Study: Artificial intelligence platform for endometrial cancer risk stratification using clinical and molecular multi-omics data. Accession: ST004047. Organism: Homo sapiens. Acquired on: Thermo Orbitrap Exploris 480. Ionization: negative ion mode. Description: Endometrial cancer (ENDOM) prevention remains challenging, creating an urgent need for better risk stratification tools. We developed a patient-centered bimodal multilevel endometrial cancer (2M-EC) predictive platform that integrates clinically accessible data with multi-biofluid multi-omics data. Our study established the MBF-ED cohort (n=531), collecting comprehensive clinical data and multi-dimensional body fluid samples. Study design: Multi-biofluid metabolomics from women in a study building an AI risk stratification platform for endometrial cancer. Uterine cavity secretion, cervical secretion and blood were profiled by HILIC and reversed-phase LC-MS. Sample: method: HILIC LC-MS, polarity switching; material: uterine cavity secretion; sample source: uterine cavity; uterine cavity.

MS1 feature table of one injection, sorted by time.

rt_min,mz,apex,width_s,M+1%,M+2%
2.07,316.045,2.5e5,15,-,-
2.09,171.052,4.2e5,12,-,-
2.09,697.481,3.2e5,19,-,-
2.10,878.591,2.9e5,13,-,-
2.11,846.580,1.3e6,13,47,-
2.11,112.015,1.2e6,22,-,-
2.11,226.019,5.9e5,31,-,-
2.11,114.028,4.8e5,51,-,-
2.11,899.582,4.6e5,12,-,-
2.11,804.573,4.6e5,12,-,-
2.11,271.076,4.3e5,17,-,-
2.12,289.050,1.3e6,13,-,-
2.12,814.560,1.2e6,15,52,-
2.12,508.277,3.8e5,13,-,-
2.12,756.555,3.7e5,13,-,-
2.12,890.576,2.7e5,12,-,-
2.12,298.024,2.6e5,38,-,-
2.12,206.155,2.6e5,16,-,-
2.12,230.067,2.4e5,12,-,-
2.13,85.030,3.1e6,4,-,-
2.13,844.568,2.4e6,12,57,-
2.13,740.523,1.9e6,17,39,-
2.13,90.732,7.5e5,12,-,-
2.13,82.505,4.4e5,16,-,-
2.13,90.843,3.7e5,13,-,-
2.13,803.562,3.7e5,13,-,-
2.13,294.180,2.7e5,28,-,-
2.14,898.579,8.4e5,12,-,-
2.14,177.023,6.3e5,24,-,-
2.14,155.083,5.8e5,26,-,-
2.14,156.991,5.3e5,27,-,-
2.14,157.051,2.7e5,22,-,-
2.14,369.301,2.6e5,8,-,-
2.14,158.046,2.5e5,11,-,-
2.14,78.959,2.4e5,18,-,-
2.15,507.273,1.5e6,13,-,-
2.15,99.045,5.8e5,17,-,-
2.15,900.592,4.0e5,12,-,-
2.15,698.486,2.6e5,12,-,-
2.16,72.009,1.6e6,78,-,-
